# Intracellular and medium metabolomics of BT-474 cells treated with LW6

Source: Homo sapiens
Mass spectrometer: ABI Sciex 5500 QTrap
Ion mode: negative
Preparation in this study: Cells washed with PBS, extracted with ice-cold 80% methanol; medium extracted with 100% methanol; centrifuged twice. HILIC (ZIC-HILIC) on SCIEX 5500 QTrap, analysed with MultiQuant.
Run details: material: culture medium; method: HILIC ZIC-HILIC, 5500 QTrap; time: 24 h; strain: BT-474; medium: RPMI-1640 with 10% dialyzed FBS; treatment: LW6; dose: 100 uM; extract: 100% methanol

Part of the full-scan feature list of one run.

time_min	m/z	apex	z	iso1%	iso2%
0.67	93.035	4.0e2	-	-	-
0.93	227.202	2.4e3	-	-	-
1.34	253.217	1.6e4	-	-	-
1.36	255.230	1.8e5	-	-	-
1.38	269.249	1.3e4	-	-	-
1.39	227.202	3.4e6	-	-	-
1.39	78.960	1.6e2	-	-	-
1.46	93.035	1.8e3	-	-	-
1.50	143.108	2.6e5	-	-	-
1.52	78.960	4.0e2	-	-	-
1.74	93.035	1.0e6	-	-	-
1.74	195.045	6.2e5	-	-	-
2.36	78.960	3.2e2	-	-	-
2.66	88.052	1.1e5	-	-	-
2.81	78.960	4.0e2	-	-	-
3.22	71.014	4.3e5	-	-	-
3.22	87.009	2.9e5	-	-	-
3.27	73.030	9.6e4	-	-	-
3.81	147.045	5.4e5	-	-	-
3.85	44.998	1.4e6	-	-	-
3.90	78.960	3.1e2	-	-	-
4.26	78.960	4.3e2	-	-	-
4.34	78.960	5.5e2	-	-	-
4.78	120.012	9.0e4	-	-	-
4.79	78.960	4.3e2	-	-	-
4.87	78.960	3.7e2	-	-	-
4.90	120.012	1.9e5	-	-	-
4.91	78.960	4.9e2	-	-	-
4.93	78.960	3.1e2	-	-	-
4.96	408.011	1.3e2	-	-	-
5.11	78.960	3.7e2	-	-	-
5.49	78.960	4.4e2	-	-	-
6.06	88.040	1.2e4	-	-	-
6.06	78.960	3.5e2	-	-	-
6.18	120.012	2.8e4	-	-	-
6.26	87.009	5.5e3	-	-	-
6.32	88.040	1.7e5	-	-	-
6.38	128.035	1.3e6	-	-	-
6.42	102.056	5.6e6	-	-	-
6.46	79.957	1.3e5	-	-	-
6.62	88.040	1.8e6	-	-	-
6.62	115.004	4.9e5	-	-	-
6.66	71.014	4.4e4	-	-	-
6.70	88.040	1.2e6	-	-	-
6.70	115.004	3.1e5	-	-	-
6.76	71.014	2.9e4	-	-	-
6.85	115.004	3.5e4	-	-	-
6.91	73.033	4.6e4	-	-	-
6.93	99.009	7.3e3	-	-	-
7.24	120.012	1.6e6	-	-	-
7.26	74.007	4.6e5	-	-	-
7.28	115.004	1.2e4	-	-	-
7.46	115.004	1.4e5	-	-	-
7.46	71.014	5.0e4	-	-	-
7.48	71.014	2.1e4	-	-	-
7.64	111.009	2.1e4	-	-	-
8.28	71.014	9.4e3	-	-	-
8.59	111.009	2.4e4	-	-	-
10.55	173.009	4.2e3	-	-	-
12.92	131.083	2.4e6	-	-	-
12.92	156.078	1.6e5	-	-	-
15.66	156.078	2.8e2	-	-	-
